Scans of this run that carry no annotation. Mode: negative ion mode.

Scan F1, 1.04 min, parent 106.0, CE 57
| m/z | rel. int. |
|---|---|
| 60.0 | 999 |
| 67.3 | 19 |
| 73.0 | 17 |
| 79.2 | 17 |
| 83.1 | 22 |
| 92.3 | 19 |
| 106.0 | 120 |

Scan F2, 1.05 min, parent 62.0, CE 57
| m/z | rel. int. |
|---|---|
| 62.0 | 999 |

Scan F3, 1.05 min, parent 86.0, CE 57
| m/z | rel. int. |
|---|---|
| 52.5 | 20 |
| 55.5 | 17 |
| 60.4 | 20 |
| 71.9 | 22 |
| 83.3 | 19 |
| 86.0 | 999 |

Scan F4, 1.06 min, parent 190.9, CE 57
| m/z | rel. int. |
|---|---|
| 59.0 | 23 |
| 87.9 | 252 |
| 102.9 | 18 |
| 102.9 | 999 |
| 103.9 | 100 |
| 105.9 | 46 |
| 106.9 | 11 |
| 119.9 | 15 |
| 123.9 | 93 |
| 146.9 | 410 |
| 162.9 | 10 |

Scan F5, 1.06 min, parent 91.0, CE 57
| m/z | rel. int. |
|---|---|
| 74.9 | 999 |
| 76.1 | 873 |

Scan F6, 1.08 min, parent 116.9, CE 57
| m/z | rel. int. |
|---|---|
| 73.0 | 108 |
| 99.0 | 13 |
| 99.9 | 12 |
| 99.9 | 722 |
| 100.9 | 31 |
| 116.9 | 13 |
| 116.9 | 999 |
| 116.9 | 19 |
| 117.0 | 16 |

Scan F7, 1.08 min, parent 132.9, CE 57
| m/z | rel. int. |
|---|---|
| 56.9 | 8 |
| 111.9 | 8 |
| 132.9 | 999 |
| 132.9 | 14 |

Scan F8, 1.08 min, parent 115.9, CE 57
| m/z | rel. int. |
|---|---|
| 72.0 | 89 |
| 73.0 | 64 |
| 76.9 | 20 |
| 78.2 | 20 |
| 82.8 | 22 |
| 98.0 | 161 |
| 98.6 | 25 |
| 99.0 | 27 |
| 99.9 | 999 |
| 115.9 | 87 |
| 115.9 | 98 |
| 116.0 | 42 |
| 116.0 | 90 |
| 116.1 | 166 |

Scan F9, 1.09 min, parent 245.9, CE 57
| m/z | rel. int. |
|---|---|
| 62.0 | 999 |
| 64.0 | 17 |
| 91.9 | 17 |
| 99.9 | 16 |
| 153.9 | 22 |
| 199.9 | 143 |
| 245.9 | 352 |

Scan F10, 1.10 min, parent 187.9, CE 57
| m/z | rel. int. |
|---|---|
| 62.0 | 343 |
| 99.9 | 691 |
| 99.9 | 44 |
| 101.0 | 76 |
| 115.9 | 343 |
| 116.9 | 165 |
| 141.9 | 648 |
| 141.9 | 130 |
| 143.9 | 41 |
| 144.9 | 43 |
| 144.9 | 43 |
| 159.9 | 999 |
| 175.9 | 38 |
| 187.9 | 130 |

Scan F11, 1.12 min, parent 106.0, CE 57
| m/z | rel. int. |
|---|---|
| 60.0 | 999 |
| 62.0 | 13 |
| 106.0 | 127 |

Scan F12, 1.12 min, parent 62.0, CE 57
| m/z | rel. int. |
|---|---|
| 62.0 | 999 |

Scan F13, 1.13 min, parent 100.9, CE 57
| m/z | rel. int. |
|---|---|
| 99.9 | 999 |
| 99.9 | 19 |
| 100.9 | 19 |
| 100.9 | 56 |
| 100.9 | 48 |
| 101.0 | 373 |

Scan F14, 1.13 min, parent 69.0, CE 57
| m/z | rel. int. |
|---|---|
| 69.0 | 999 |

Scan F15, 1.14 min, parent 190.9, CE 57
| m/z | rel. int. |
|---|---|
| 59.0 | 28 |
| 62.0 | 15 |
| 87.9 | 352 |
| 102.9 | 999 |
| 103.0 | 14 |
| 103.9 | 133 |
| 105.9 | 56 |
| 106.9 | 12 |
| 123.9 | 163 |
| 134.1 | 12 |
| 145.9 | 15 |
| 146.9 | 390 |
| 162.9 | 11 |
| 163.9 | 22 |

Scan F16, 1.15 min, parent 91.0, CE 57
| m/z | rel. int. |
|---|---|
| 61.4 | 813 |
| 66.0 | 848 |
| 70.2 | 789 |
| 72.9 | 766 |
| 90.9 | 999 |

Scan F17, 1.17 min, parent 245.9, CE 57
| m/z | rel. int. |
|---|---|
| 62.0 | 999 |
| 64.0 | 16 |
| 91.9 | 20 |
| 153.9 | 12 |
| 199.9 | 191 |
| 245.9 | 12 |
| 245.9 | 453 |

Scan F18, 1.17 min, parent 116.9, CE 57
| m/z | rel. int. |
|---|---|
| 73.0 | 317 |
| 99.0 | 39 |
| 99.9 | 712 |
| 100.9 | 23 |
| 116.9 | 21 |
| 116.9 | 999 |
| 117.0 | 15 |
| 117.0 | 68 |

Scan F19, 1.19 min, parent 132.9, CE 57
| m/z | rel. int. |
|---|---|
| 61.1 | 10 |
| 67.6 | 11 |
| 71.8 | 11 |
| 132.8 | 12 |
| 132.9 | 999 |
| 132.9 | 20 |
| 133.1 | 16 |

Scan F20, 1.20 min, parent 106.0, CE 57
| m/z | rel. int. |
|---|---|
| 55.0 | 11 |
| 60.0 | 999 |
| 76.3 | 11 |
| 77.3 | 12 |
| 78.6 | 11 |
| 79.1 | 11 |
| 87.9 | 12 |
| 99.0 | 12 |
| 106.0 | 144 |

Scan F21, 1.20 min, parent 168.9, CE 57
| m/z | rel. int. |
|---|---|
| 62.0 | 193 |
| 122.9 | 19 |
| 122.9 | 999 |
| 122.9 | 15 |

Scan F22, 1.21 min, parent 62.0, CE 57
| m/z | rel. int. |
|---|---|
| 62.0 | 999 |

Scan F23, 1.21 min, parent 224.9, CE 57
| m/z | rel. int. |
|---|---|
| 58.1 | 11 |
| 62.0 | 442 |
| 77.9 | 12 |
| 84.0 | 13 |
| 87.9 | 131 |
| 103.9 | 84 |
| 104.9 | 999 |
| 105.9 | 22 |
| 123.9 | 55 |
| 141.9 | 11 |
| 168.9 | 34 |
| 178.8 | 33 |
| 180.9 | 203 |
| 196.9 | 92 |

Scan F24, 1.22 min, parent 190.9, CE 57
| m/z | rel. int. |
|---|---|
| 59.0 | 20 |
| 87.9 | 259 |
| 102.9 | 14 |
| 102.9 | 999 |
| 103.9 | 126 |
| 105.9 | 44 |
| 106.9 | 15 |
| 123.9 | 129 |
| 145.9 | 12 |
| 146.9 | 414 |

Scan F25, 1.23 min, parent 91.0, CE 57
| m/z | rel. int. |
|---|---|
| 59.9 | 442 |
| 90.9 | 476 |
| 91.0 | 999 |

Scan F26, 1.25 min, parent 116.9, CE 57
| m/z | rel. int. |
|---|---|
| 73.0 | 113 |
| 99.0 | 12 |
| 99.9 | 10 |
| 99.9 | 664 |
| 100.9 | 31 |
| 116.9 | 12 |
| 116.9 | 999 |
| 117.0 | 18 |

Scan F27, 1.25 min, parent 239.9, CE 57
| m/z | rel. int. |
|---|---|
| 62.0 | 199 |
| 101.9 | 999 |
| 101.9 | 19 |
| 118.9 | 21 |
| 147.9 | 149 |
| 150.9 | 31 |
| 165.9 | 38 |
| 168.9 | 23 |
| 181.9 | 24 |
| 183.9 | 41 |
| 193.9 | 40 |
| 211.9 | 519 |
| 212.9 | 28 |
| 239.9 | 28 |

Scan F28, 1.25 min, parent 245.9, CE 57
| m/z | rel. int. |
|---|---|
| 62.0 | 999 |
| 64.0 | 14 |
| 91.9 | 16 |
| 108.2 | 10 |
| 121.9 | 15 |
| 153.9 | 20 |
| 199.9 | 155 |
| 245.9 | 398 |

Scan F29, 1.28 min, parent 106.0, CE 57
| m/z | rel. int. |
|---|---|
| 60.0 | 999 |
| 67.5 | 10 |
| 69.2 | 12 |
| 84.0 | 13 |
| 106.0 | 111 |

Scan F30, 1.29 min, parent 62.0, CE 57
| m/z | rel. int. |
|---|---|
| 62.0 | 999 |

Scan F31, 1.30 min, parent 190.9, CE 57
| m/z | rel. int. |
|---|---|
| 59.0 | 16 |
| 62.0 | 13 |
| 87.9 | 262 |
| 102.9 | 999 |
| 103.0 | 12 |
| 103.9 | 125 |
| 104.9 | 10 |
| 105.9 | 58 |
| 106.9 | 13 |
| 123.9 | 142 |
| 145.9 | 13 |
| 146.9 | 460 |
| 162.9 | 13 |
| 163.9 | 21 |

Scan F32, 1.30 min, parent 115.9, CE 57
| m/z | rel. int. |
|---|---|
| 57.0 | 42 |
| 61.4 | 45 |
| 72.0 | 222 |
| 73.0 | 226 |
| 89.0 | 86 |
| 98.0 | 384 |
| 99.0 | 43 |
| 99.9 | 999 |
| 107.4 | 41 |
| 115.9 | 53 |
| 115.9 | 166 |
| 116.0 | 80 |
| 116.0 | 178 |
| 116.1 | 315 |

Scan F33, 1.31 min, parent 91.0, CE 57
| m/z | rel. int. |
|---|---|
| 50.8 | 849 |
| 51.0 | 884 |
| 54.9 | 847 |
| 55.5 | 890 |
| 57.1 | 999 |
| 58.5 | 851 |
| 61.4 | 882 |
| 68.5 | 888 |
| 71.1 | 886 |
| 72.5 | 828 |
| 77.9 | 894 |
| 84.5 | 857 |
| 89.1 | 839 |
| 91.0 | 981 |

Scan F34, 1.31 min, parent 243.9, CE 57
| m/z | rel. int. |
|---|---|
| 62.0 | 999 |
| 89.9 | 24 |
| 103.9 | 40 |
| 105.9 | 12 |
| 119.9 | 13 |
| 151.9 | 23 |
| 197.9 | 177 |
| 213.9 | 10 |
| 215.9 | 32 |
| 243.9 | 391 |

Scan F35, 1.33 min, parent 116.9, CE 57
| m/z | rel. int. |
|---|---|
| 73.0 | 318 |
| 75.8 | 11 |
| 77.9 | 13 |
| 95.3 | 11 |
| 97.9 | 10 |
| 99.0 | 47 |
| 99.9 | 818 |
| 100.9 | 29 |
| 102.3 | 11 |
| 116.9 | 999 |
| 117.0 | 13 |
| 117.0 | 56 |

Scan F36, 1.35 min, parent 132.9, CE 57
| m/z | rel. int. |
|---|---|
| 132.9 | 999 |
| 132.9 | 16 |

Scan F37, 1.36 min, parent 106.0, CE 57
| m/z | rel. int. |
|---|---|
| 57.4 | 14 |
| 60.0 | 999 |
| 60.2 | 16 |
| 65.1 | 12 |
| 73.6 | 14 |
| 81.4 | 18 |
| 81.9 | 13 |
| 106.0 | 150 |

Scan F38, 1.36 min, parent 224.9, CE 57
| m/z | rel. int. |
|---|---|
| 62.0 | 443 |
| 72.8 | 15 |
| 87.9 | 114 |
| 94.8 | 14 |
| 99.5 | 16 |
| 103.9 | 127 |
| 104.9 | 999 |
| 123.9 | 67 |
| 141.9 | 16 |
| 162.1 | 15 |
| 168.9 | 47 |
| 178.8 | 58 |
| 180.9 | 270 |
| 196.9 | 129 |

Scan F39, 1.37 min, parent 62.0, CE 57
| m/z | rel. int. |
|---|---|
| 62.0 | 999 |

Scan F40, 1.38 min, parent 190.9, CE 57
| m/z | rel. int. |
|---|---|
| 59.0 | 20 |
| 62.0 | 12 |
| 87.9 | 231 |
| 102.9 | 999 |
| 103.0 | 16 |
| 103.9 | 142 |
| 104.9 | 11 |
| 105.9 | 46 |
| 106.9 | 13 |
| 123.9 | 125 |
| 145.9 | 28 |
| 146.9 | 19 |
| 146.9 | 519 |
| 163.9 | 25 |

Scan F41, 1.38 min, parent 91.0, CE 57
| m/z | rel. int. |
|---|---|
| 50.7 | 909 |
| 71.6 | 821 |
| 85.3 | 862 |
| 88.7 | 999 |

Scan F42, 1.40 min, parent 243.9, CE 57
| m/z | rel. int. |
|---|---|
| 62.0 | 999 |
| 89.9 | 24 |
| 103.9 | 50 |
| 105.9 | 18 |
| 119.9 | 11 |
| 151.9 | 26 |
| 197.9 | 143 |
| 215.9 | 32 |
| 243.9 | 314 |

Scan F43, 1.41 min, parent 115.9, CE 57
| m/z | rel. int. |
|---|---|
| 51.3 | 55 |
| 62.4 | 51 |
| 72.0 | 260 |
| 73.0 | 276 |
| 89.0 | 83 |
| 98.0 | 510 |
| 99.0 | 69 |
| 99.9 | 999 |
| 110.1 | 54 |
| 115.9 | 68 |
| 115.9 | 122 |
| 116.0 | 103 |
| 116.0 | 218 |
| 116.1 | 208 |

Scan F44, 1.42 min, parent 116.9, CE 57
| m/z | rel. int. |
|---|---|
| 67.0 | 9 |
| 73.0 | 394 |
| 77.2 | 10 |
| 99.0 | 41 |
| 99.9 | 10 |
| 99.9 | 590 |
| 100.9 | 25 |
| 116.9 | 13 |
| 116.9 | 999 |
| 116.9 | 19 |
| 117.0 | 59 |

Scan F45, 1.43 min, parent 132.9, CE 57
| m/z | rel. int. |
|---|---|
| 71.1 | 11 |
| 104.1 | 9 |
| 132.8 | 17 |
| 132.9 | 999 |
| 132.9 | 18 |

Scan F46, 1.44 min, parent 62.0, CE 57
| m/z | rel. int. |
|---|---|
| 62.0 | 999 |

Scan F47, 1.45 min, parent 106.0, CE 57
| m/z | rel. int. |
|---|---|
| 55.5 | 13 |
| 60.0 | 999 |
| 82.4 | 15 |
| 106.0 | 109 |

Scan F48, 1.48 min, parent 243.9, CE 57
| m/z | rel. int. |
|---|---|
| 62.0 | 999 |
| 89.9 | 19 |
| 103.9 | 59 |
| 105.9 | 11 |
| 105.9 | 23 |
| 151.9 | 26 |
| 197.9 | 173 |
| 213.9 | 13 |
| 215.9 | 39 |
| 243.9 | 388 |
| 243.9 | 10 |

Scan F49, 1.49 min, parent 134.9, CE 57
| m/z | rel. int. |
|---|---|
| 64.0 | 12 |
| 66.7 | 11 |
| 134.8 | 12 |
| 134.9 | 999 |

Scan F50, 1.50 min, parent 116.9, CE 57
| m/z | rel. int. |
|---|---|
| 73.0 | 429 |
| 74.0 | 11 |
| 83.4 | 11 |
| 99.0 | 47 |
| 99.9 | 717 |
| 100.7 | 12 |
| 100.9 | 36 |
| 116.9 | 999 |
| 117.0 | 17 |
| 117.0 | 86 |

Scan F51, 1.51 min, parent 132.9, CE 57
| m/z | rel. int. |
|---|---|
| 60.1 | 8 |
| 76.6 | 11 |
| 119.7 | 11 |
| 132.8 | 18 |
| 132.9 | 999 |
| 132.9 | 14 |
| 133.1 | 14 |

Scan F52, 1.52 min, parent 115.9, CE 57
| m/z | rel. int. |
|---|---|
| 57.3 | 63 |
| 63.5 | 62 |
| 68.7 | 67 |
| 69.8 | 60 |
| 72.0 | 371 |
| 73.0 | 292 |
| 74.2 | 60 |
| 89.0 | 130 |
| 98.0 | 524 |
| 99.9 | 999 |
| 115.9 | 121 |
| 116.0 | 127 |
| 116.0 | 239 |
| 116.1 | 229 |

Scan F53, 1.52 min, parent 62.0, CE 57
| m/z | rel. int. |
|---|---|
| 62.0 | 999 |

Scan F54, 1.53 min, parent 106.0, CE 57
| m/z | rel. int. |
|---|---|
| 60.0 | 999 |
| 63.5 | 15 |
| 63.9 | 14 |
| 95.4 | 16 |
| 106.0 | 109 |

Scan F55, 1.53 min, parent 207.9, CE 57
| m/z | rel. int. |
|---|---|
| 62.0 | 999 |
| 70.6 | 35 |
| 87.9 | 73 |
| 103.9 | 196 |
| 119.9 | 81 |
| 123.9 | 79 |
| 131.6 | 35 |
| 159.9 | 39 |
| 162.8 | 38 |
| 163.9 | 299 |

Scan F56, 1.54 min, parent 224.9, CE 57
| m/z | rel. int. |
|---|---|
| 62.0 | 417 |
| 87.9 | 107 |
| 93.6 | 12 |
| 103.9 | 86 |
| 104.9 | 999 |
| 105.9 | 20 |
| 107.7 | 12 |
| 123.9 | 64 |
| 141.9 | 19 |
| 168.9 | 37 |
| 173.7 | 13 |
| 180.9 | 237 |
| 196.9 | 107 |
| 224.9 | 15 |

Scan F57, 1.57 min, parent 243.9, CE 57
| m/z | rel. int. |
|---|---|
| 62.0 | 999 |
| 89.9 | 22 |
| 103.9 | 67 |
| 105.9 | 20 |
| 105.9 | 22 |
| 119.9 | 12 |
| 151.9 | 27 |
| 197.9 | 169 |
| 215.9 | 52 |
| 243.9 | 377 |
| 243.9 | 13 |

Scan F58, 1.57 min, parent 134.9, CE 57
| m/z | rel. int. |
|---|---|
| 53.5 | 10 |
| 65.3 | 10 |
| 106.4 | 10 |
| 125.4 | 13 |
| 134.8 | 15 |
| 134.9 | 999 |
| 134.9 | 15 |

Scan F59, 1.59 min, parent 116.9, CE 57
| m/z | rel. int. |
|---|---|
| 53.9 | 14 |
| 57.4 | 11 |
| 73.0 | 430 |
| 73.2 | 13 |
| 81.5 | 12 |
| 85.5 | 12 |
| 99.0 | 49 |
| 99.9 | 740 |
| 100.9 | 21 |
| 116.9 | 999 |
| 117.0 | 93 |

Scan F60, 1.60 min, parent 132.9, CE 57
| m/z | rel. int. |
|---|---|
| 56.1 | 11 |
| 132.9 | 999 |
| 132.9 | 15 |
| 133.1 | 17 |

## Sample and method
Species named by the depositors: Eggerthella lenta
MS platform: Thermo Q Exactive HF hybrid Orbitrap
Run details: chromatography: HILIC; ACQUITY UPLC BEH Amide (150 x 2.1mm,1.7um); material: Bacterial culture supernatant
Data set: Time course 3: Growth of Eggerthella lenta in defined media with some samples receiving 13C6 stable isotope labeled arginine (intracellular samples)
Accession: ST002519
